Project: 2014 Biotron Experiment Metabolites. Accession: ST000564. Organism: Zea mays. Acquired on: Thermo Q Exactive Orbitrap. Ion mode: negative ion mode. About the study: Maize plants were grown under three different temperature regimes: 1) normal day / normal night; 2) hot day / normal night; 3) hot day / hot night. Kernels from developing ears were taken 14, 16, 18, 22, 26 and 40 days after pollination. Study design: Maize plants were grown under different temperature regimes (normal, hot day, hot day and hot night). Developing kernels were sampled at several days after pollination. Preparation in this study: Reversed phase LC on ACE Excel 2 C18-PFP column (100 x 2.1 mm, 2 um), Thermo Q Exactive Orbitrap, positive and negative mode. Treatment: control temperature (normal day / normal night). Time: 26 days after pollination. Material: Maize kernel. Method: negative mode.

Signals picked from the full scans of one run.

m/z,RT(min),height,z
239.0922,10.31,9.0e4,1
96.9597,10.32,2.0e5,-
75.0080,10.32,1.1e5,-
92.0065,10.34,2.1e5,-
181.0870,10.35,5.4e4,-
159.1026,10.36,1.7e5,1
227.0900,10.36,5.9e4,-
327.2172,10.36,5.3e4,1
96.9597,10.38,2.0e5,-
213.1130,10.38,5.0e4,-
264.0124,10.38,4.4e4,-
193.0868,10.38,4.3e4,-
942.2656,10.39,5.1e4,1
529.1387,10.41,1.2e5,1
675.1424,10.41,8.7e4,1
140.9861,10.42,8.1e4,-
556.1563,10.42,3.3e4,1
493.1622,10.43,2.1e5,1
112.9543,10.43,5.6e4,-
129.0194,10.44,4.0e4,-
75.0080,10.45,1.1e5,-
138.0196,10.49,9.5e4,-
164.9474,10.51,1.1e5,-
129.0194,10.52,3.8e4,-
211.0973,10.53,4.3e4,-
215.1285,10.55,3.4e5,1
237.1104,10.55,7.2e4,1
140.9861,10.55,8.6e4,-
118.9926,10.57,5.3e4,-
287.0557,10.58,4.0e5,1
96.9597,10.58,2.1e5,-
146.9610,10.58,1.7e5,-
333.0610,10.58,7.1e4,1
355.0434,10.59,5.2e4,-
401.0483,10.59,3.5e4,-
493.1620,10.60,1.7e5,1
529.1381,10.60,3.5e4,1
75.0080,10.61,1.1e5,-
301.0718,10.61,5.2e4,1
129.0194,10.62,4.5e4,-
